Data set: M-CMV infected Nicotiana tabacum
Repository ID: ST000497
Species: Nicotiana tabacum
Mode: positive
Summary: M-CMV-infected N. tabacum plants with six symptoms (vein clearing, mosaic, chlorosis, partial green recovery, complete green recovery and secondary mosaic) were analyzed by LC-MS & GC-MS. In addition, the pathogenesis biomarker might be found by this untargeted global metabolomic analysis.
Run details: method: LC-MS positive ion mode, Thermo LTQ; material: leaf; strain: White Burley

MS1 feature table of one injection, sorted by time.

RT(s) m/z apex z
342 927.8 1.3e4 -
342 657.9 1.3e4 -
342 337.4 1.2e4 -
342 566.8 1.2e4 -
342 983.2 1.2e4 1
342 213.2 1.0e4 -
342 390.6 1.0e4 -
342 945.6 9.6e3 -
342 922.0 8.9e3 -
342 300.5 3.6e4 -
342 835.0 2.4e4 -
342 381.4 2.2e4 1
342 322.5 2.1e4 -
342 883.7 1.5e4 -
342 605.7 1.3e4 -
342 754.8 1.0e4 -
342 607.7 1.0e4 -
342 647.7 1.0e4 -
343 838.9 4.4e4 -
343 600.7 3.7e4 -
343 722.8 3.4e4 -
343 623.6 2.8e4 -
343 876.9 1.8e4 -
343 857.8 1.6e4 1
343 669.8 1.5e4 -
343 874.9 1.5e4 -
343 931.9 1.4e4 -
343 746.8 1.3e4 -
343 724.9 1.3e4 -
343 431.0 1.1e4 -
343 465.6 1.1e4 -
343 854.7 1.0e4 -
343 951.8 5.5e4 1
343 825.6 3.3e4 -
343 427.5 2.9e4 -
343 160.6 2.6e4 -
343 981.9 2.2e4 1
343 819.8 1.5e4 -
343 852.5 1.5e4 -
343 347.3 1.4e4 -
343 273.3 1.4e4 -
343 511.5 1.2e4 -
343 395.5 1.1e4 -
343 914.9 1.1e4 -
344 824.5 3.7e4 -
344 288.6 3.2e4 -
344 305.4 2.7e4 -
344 881.4 2.2e4 -
344 766.7 1.2e4 -
344 608.8 1.1e4 -
344 357.5 4.0e4 1
344 803.9 2.6e4 -
344 703.5 2.4e4 -
344 317.4 2.3e4 -
344 970.0 1.9e4 -
344 863.8 1.7e4 -
344 706.8 1.6e4 -
344 929.8 1.6e4 -
344 122.9 1.5e4 -
344 184.2 1.2e4 -
344 975.8 5.6e4 1
344 686.2 5.5e4 1
344 816.5 4.9e4 1
344 834.3 4.0e4 1
344 871.8 3.8e4 1
344 745.8 2.7e4 -
344 880.0 2.4e4 -
344 822.5 2.2e4 1
344 917.8 2.1e4 -
344 971.8 1.7e4 -
344 740.4 1.4e4 -
344 654.6 1.3e4 -
344 790.8 1.2e4 -
344 875.9 1.2e4 -
344 239.3 1.2e4 -
344 867.7 1.1e4 -
344 896.8 9.9e3 1
345 827.8 4.4e4 1
345 839.9 2.9e4 -
345 818.7 1.8e4 1
345 912.8 1.8e4 -
345 947.9 1.5e4 1
345 447.6 1.3e4 -
345 950.7 9.5e3 -
345 241.3 9.1e3 -
345 903.9 2.5e4 -
345 761.9 1.8e4 1
345 448.3 1.4e4 -
345 609.7 1.3e4 -
346 882.2 2.6e4 1
346 919.9 1.9e4 -
346 614.5 1.8e4 -
346 935.6 1.3e4 -
346 832.5 4.9e4 -
346 635.7 4.5e4 1
346 551.6 4.3e4 1
346 748.7 3.1e4 1
346 906.5 3.1e4 -
346 680.8 3.0e4 -
346 826.8 2.3e4 -
346 723.9 2.3e4 -
346 567.4 2.0e4 -
346 893.8 1.9e4 -
346 369.4 1.8e4 -
346 812.9 1.6e4 -
346 744.5 1.6e4 -
346 692.6 1.5e4 -
346 999.0 1.5e4 -
346 792.0 1.3e4 -
346 951.5 1.2e4 -
346 569.6 1.2e4 -
346 860.8 1.1e4 -
346 591.6 1.1e4 -
346 959.5 1.1e4 -
346 415.3 1.0e4 -
346 645.7 9.8e3 -
346 674.6 9.2e3 -
346 541.5 8.9e3 -
347 489.0 3.5e4 -
347 599.5 2.5e4 -
347 890.9 2.4e4 1
347 913.9 2.0e4 1
347 815.8 1.9e4 -
347 837.4 1.9e4 -
347 932.8 1.8e4 -
347 677.7 1.7e4 -
347 754.7 1.6e4 -
347 750.8 1.6e4 -
347 676.7 1.6e4 -
347 481.6 1.5e4 -
347 747.4 1.4e4 -
347 997.5 1.3e4 -
347 551.0 1.2e4 -
347 841.6 1.2e4 -
347 948.3 1.2e4 -
347 662.7 1.1e4 -
347 500.5 1.0e4 -
347 709.0 9.9e3 -
347 856.9 9.7e3 -
347 740.9 9.5e3 -
347 767.0 2.4e4 -
347 953.6 2.0e4 -
347 639.7 1.7e4 -
347 839.5 1.7e4 -
347 761.4 1.5e4 -
347 998.0 1.3e4 -
347 852.1 1.1e4 -
347 629.7 1.1e4 -
347 172.1 9.0e3 -
347 504.3 2.6e4 -
347 400.2 1.8e4 -
347 270.3 1.4e4 -
347 923.9 1.4e4 -
347 623.6 1.3e4 -
347 980.9 1.2e4 -
347 995.0 1.0e4 -
348 973.9 2.9e4 1
348 821.9 2.1e4 -
348 918.4 1.3e4 -
348 624.6 1.2e4 1
348 866.1 1.1e4 -
348 979.9 1.8e4 1
348 584.6 1.5e4 -
348 122.4 1.5e4 -
348 895.8 1.3e4 -
348 672.7 1.1e4 -
349 379.5 3.7e4 1
349 374.3 3.4e4 -
349 609.5 3.1e4 -
349 340.6 2.3e4 -
349 597.7 1.9e4 -
349 586.3 1.2e4 -
349 516.5 9.1e3 -
349 848.9 3.0e4 -
349 585.5 1.2e4 -
349 972.2 1.1e4 -
349 476.0 9.9e3 -
349 926.8 9.8e3 -
350 524.7 1.6e4 1
350 375.4 1.5e4 -
350 836.6 1.1e4 -
350 807.6 1.1e4 -
350 509.8 1.0e4 -
350 504.4 2.7e4 -
350 846.5 2.2e4 1
350 977.8 2.1e4 1
350 505.5 1.6e4 -
350 901.8 1.3e4 -
350 940.7 1.3e4 -
350 982.4 1.3e4 -
350 987.4 1.1e4 -
350 922.8 9.9e3 -
350 626.7 9.8e3 -
350 743.7 9.6e3 -
351 826.4 2.2e4 -
351 851.0 1.5e4 -
351 743.4 1.2e4 -
351 670.8 1.1e4 -
351 809.0 3.0e4 -
351 408.2 2.7e4 -
